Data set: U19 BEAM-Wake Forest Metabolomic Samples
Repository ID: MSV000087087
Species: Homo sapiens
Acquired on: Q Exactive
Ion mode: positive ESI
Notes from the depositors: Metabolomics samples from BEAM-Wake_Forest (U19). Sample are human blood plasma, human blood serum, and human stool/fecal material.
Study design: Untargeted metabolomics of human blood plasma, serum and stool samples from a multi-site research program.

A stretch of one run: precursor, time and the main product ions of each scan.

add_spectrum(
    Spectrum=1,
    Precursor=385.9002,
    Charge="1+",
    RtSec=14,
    x=[80.9480,82.9450,96.9218,98.9189,112.8958,114.8932,125.0211,134.0191,140.0686,184.0948,191.0406,191.0770,200.0412,219.0829],
    relInt=[100,44,18,5,16,25,5,26,12,13,48,8,6,8]
)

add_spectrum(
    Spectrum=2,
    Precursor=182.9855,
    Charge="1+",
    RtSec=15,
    x=[125.0211],
    relInt=[100]
)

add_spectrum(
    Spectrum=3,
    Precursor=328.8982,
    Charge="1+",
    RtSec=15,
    x=[80.9480,82.9450,90.9766,96.9218,98.9188,104.9924,134.0191,135.0031,136.0485,140.0685,156.0422,162.9508,203.0530,204.0561],
    relInt=[100,48,3,37,8,8,5,14,3,4,4,11,56,4]
)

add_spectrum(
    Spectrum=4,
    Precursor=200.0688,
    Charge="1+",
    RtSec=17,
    x=[62.9821,73.0286,80.9480,82.9450,84.9597,85.0284,98.9753,119.0178,136.9965,139.0869,152.0231,158.9963,164.9301],
    relInt=[2,3,85,100,3,3,3,2,3,3,2,5,21]
)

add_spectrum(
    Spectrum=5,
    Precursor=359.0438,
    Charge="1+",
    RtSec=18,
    x=[62.9821,132.0034,134.0192,138.0529,199.9911,204.0246,255.0329,257.0484,269.0484,270.0523,287.0590,301.0384,315.0542,359.0439],
    relInt=[7,9,4,6,15,11,8,9,51,6,17,10,4,100]
)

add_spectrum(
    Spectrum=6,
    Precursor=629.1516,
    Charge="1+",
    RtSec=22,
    x=[132.0035,203.0770,204.0246,247.0665,279.0562,315.0798,316.0837,337.0618,338.0652],
    relInt=[2,3,6,2,3,16,2,100,12]
)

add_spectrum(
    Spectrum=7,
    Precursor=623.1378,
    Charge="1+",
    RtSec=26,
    x=[56.9652,181.0650,225.0548,243.0651,251.0343,257.0745,269.0447,270.0481,287.0550,288.0583,305.0655,331.0448,332.0482,349.0554],
    relInt=[4,4,19,17,3,5,16,3,47,5,11,100,9,3]
)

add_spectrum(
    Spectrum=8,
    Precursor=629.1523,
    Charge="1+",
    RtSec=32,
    x=[132.0036,203.0771,204.0247,279.0562,315.0800,316.0833,337.0620,338.0654],
    relInt=[2,3,6,4,15,2,100,13]
)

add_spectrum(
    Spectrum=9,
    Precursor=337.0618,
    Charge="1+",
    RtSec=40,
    x=[132.0035,138.0530,146.0191,175.0456,203.0771,204.0247,217.0563,221.0871,233.0511,247.0666,267.0456,279.0565,317.0558,337.0620],
    relInt=[10,4,4,6,8,22,5,5,4,5,3,12,4,100]
)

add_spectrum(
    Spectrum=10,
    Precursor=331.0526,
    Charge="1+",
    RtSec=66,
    x=[56.9652,125.1076,164.0230,172.0282,181.0650,199.0758,225.0546,243.0653,251.0338,269.0443,287.0551,288.0584,305.0656,331.0558],
    relInt=[32,10,8,11,10,18,67,58,9,41,99,10,22,100]
)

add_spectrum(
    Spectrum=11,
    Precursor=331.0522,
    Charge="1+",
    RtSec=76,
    x=[56.9652,125.1076,181.0650,199.0395,199.0759,201.0549,225.0546,243.0654,251.0341,261.0752,269.0445,287.0548,305.0658,331.0556],
    relInt=[25,9,13,9,23,9,73,52,8,9,34,100,23,94]
)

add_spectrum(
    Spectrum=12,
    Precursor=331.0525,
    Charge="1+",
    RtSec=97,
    x=[56.9652,125.1075,155.0493,181.0647,199.0754,217.0862,225.0548,243.0653,261.0768,269.0447,287.0551,288.0586,305.0654,331.0558],
    relInt=[31,7,7,10,18,8,55,44,6,32,100,10,20,79]
)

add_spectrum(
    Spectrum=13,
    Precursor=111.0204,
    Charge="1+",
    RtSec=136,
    x=[55.0547,77.9989,78.9991,79.0181,83.0605,87.0041,88.0043,89.0020,96.0093,97.0096,98.0073,105.0034],
    relInt=[2,9,6,3,3,36,100,43,2,35,11,2]
)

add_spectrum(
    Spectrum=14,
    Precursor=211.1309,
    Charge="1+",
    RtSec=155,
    x=[80.9479,88.0757,97.0648,107.0857,109.0650,109.1015,119.0858,135.0807,151.0754,151.1120,153.0912,187.9174,193.1225,211.1306],
    relInt=[7,14,10,12,9,10,8,6,8,10,12,7,8,100]
)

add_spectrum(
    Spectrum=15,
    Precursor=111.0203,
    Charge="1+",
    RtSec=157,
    x=[55.0547,70.0654,72.9374,77.9988,78.9991,83.0605,87.0041,88.0042,89.0020,96.0092,97.0095,98.0073,100.0243,105.0033],
    relInt=[2,4,2,7,5,4,34,100,44,2,32,15,2,2]
)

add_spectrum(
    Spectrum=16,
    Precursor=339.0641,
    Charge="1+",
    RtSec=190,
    x=[110.8678,232.0336,260.0285,261.0322,288.0232,289.0269,290.0291,320.0493,321.0522,339.0639],
    relInt=[2,3,28,10,100,46,4,10,8,6]
)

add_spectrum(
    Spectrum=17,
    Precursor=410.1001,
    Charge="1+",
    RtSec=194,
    x=[54.0276,65.0682,69.9446,74.0169,80.9481,100.9212,220.1606,269.0669,279.2293,302.0212,303.0248,304.0182,320.0310,410.1000],
    relInt=[4,5,6,5,6,6,6,6,5,100,15,19,11,10]
)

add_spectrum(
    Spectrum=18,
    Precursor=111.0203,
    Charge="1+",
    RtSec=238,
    x=[77.9989,78.9991,79.9968,87.0041,88.0043,89.0020,97.0095,98.0073],
    relInt=[2,4,2,12,100,45,32,12]
)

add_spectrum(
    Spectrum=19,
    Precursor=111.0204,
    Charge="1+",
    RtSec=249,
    x=[77.9989,78.9991,87.0041,88.0043,89.0020,97.0096,98.0073],
    relInt=[3,5,12,100,43,31,13]
)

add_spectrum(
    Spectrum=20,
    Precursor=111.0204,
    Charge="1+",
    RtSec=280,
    x=[77.9989,78.9991,87.0041,88.0043,89.0020,97.0096,98.0073],
    relInt=[6,5,26,100,46,31,14]
)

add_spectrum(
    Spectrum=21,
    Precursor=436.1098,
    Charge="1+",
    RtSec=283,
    x=[258.0318,286.0264,287.0299,288.0230,318.0530,319.0557,320.0494,330.0538,332.0687,346.0840,362.0790,390.0743,391.0776,436.1160],
    relInt=[14,100,15,20,25,7,6,7,14,9,8,24,7,12]
)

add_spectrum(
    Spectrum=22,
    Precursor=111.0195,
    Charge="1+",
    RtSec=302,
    x=[77.9989,78.9991,79.9969,87.0041,88.0043,89.0020,96.0093,97.0096,98.0073],
    relInt=[11,5,2,43,100,43,2,29,13]
)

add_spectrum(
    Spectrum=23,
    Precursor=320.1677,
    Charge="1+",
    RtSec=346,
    x=[55.9666,57.0703,58.0101,60.0509,64.9778,90.9766,95.0855,106.9074,184.8893,185.8893,226.9262,252.8765,264.2514],
    relInt=[3,7,3,2,6,7,4,3,100,10,4,14,3]
)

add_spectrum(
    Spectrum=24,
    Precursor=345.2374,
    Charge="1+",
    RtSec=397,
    x=[62.9821,89.0597,104.9924,112.0996,114.9351,302.0191,345.2376],
    relInt=[53,1,4,8,1,3,100]
)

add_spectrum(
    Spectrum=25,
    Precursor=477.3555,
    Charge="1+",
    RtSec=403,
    x=[67.0544,89.0600,91.8886,95.0856,107.0858,114.9154,119.0856,121.1013,268.0313,291.7552,303.0011,337.2753,441.3729,477.3546],
    relInt=[6,9,12,10,7,5,6,6,6,6,7,7,6,100]
)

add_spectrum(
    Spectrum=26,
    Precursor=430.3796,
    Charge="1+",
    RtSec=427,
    x=[57.0703,71.0858,90.9766,136.0886,149.0963,158.9639,163.1117,164.0833,165.0912,166.0942,177.0912,191.1070,205.1225,430.3801],
    relInt=[4,3,4,4,2,3,4,37,100,11,3,2,10,46]
)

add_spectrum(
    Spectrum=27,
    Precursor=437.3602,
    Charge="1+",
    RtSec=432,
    x=[57.0705,67.0547,71.0859,81.0701,83.0857,89.0599,91.8884,95.0857,109.1015,121.1015,133.0865,199.7854,248.0474,437.3603],
    relInt=[8,6,7,15,9,16,16,9,9,8,13,7,6,100]
)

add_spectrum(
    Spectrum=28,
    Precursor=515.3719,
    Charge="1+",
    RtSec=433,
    x=[81.0699,237.1461,239.1615,247.1668,248.1701,265.1773,266.1810,273.1824,274.1858,291.1929,292.1966,293.2089,303.2296,321.2398],
    relInt=[2,33,6,100,15,58,8,49,10,20,3,4,4,7]
)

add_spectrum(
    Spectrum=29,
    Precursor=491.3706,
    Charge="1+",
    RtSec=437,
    x=[91.8878,120.0810,211.1300,239.1616,240.1644,247.1667,267.1930,268.1967,275.1982,276.2016,298.2561,303.2299,452.3627,491.3706],
    relInt=[3,5,4,100,12,3,8,2,20,4,3,2,14,11]
)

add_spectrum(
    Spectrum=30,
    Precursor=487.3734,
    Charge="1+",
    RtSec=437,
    x=[59.0608,95.0855,109.1013,123.0420,135.0132,137.0577,193.9062,197.0791,209.0794,223.8559,273.0028,289.1982,430.3806,487.3732],
    relInt=[9,7,7,8,6,10,7,7,5,5,5,6,12,100]
)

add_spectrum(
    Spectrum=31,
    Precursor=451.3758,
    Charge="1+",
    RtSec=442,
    x=[67.0546,69.0702,81.0701,95.0855,101.0595,119.0859,123.1171,130.1256,186.0656,187.0372,221.2613,227.9430,266.2410,451.3757],
    relInt=[3,3,3,3,2,2,2,2,3,2,2,2,2,100]
)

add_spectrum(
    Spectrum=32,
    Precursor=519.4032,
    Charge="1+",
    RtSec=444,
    x=[237.1463,239.1617,240.1650,303.2295,304.2327,519.4026],
    relInt=[2,100,11,15,3,4]
)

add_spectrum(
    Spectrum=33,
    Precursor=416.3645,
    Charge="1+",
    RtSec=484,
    x=[150.0677,151.0755,152.0788,152.0836,164.0835,177.0913,191.1070,192.1100,205.1228,416.3648],
    relInt=[22,100,9,7,3,5,27,2,2,45]
)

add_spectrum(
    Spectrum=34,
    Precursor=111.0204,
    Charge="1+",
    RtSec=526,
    x=[70.0654,70.9421,72.9373,77.9989,78.9991,83.0605,87.0041,88.0043,89.0020,90.9476,96.0093,97.0096,98.0073],
    relInt=[2,3,4,22,2,2,100,58,25,3,7,17,8]
)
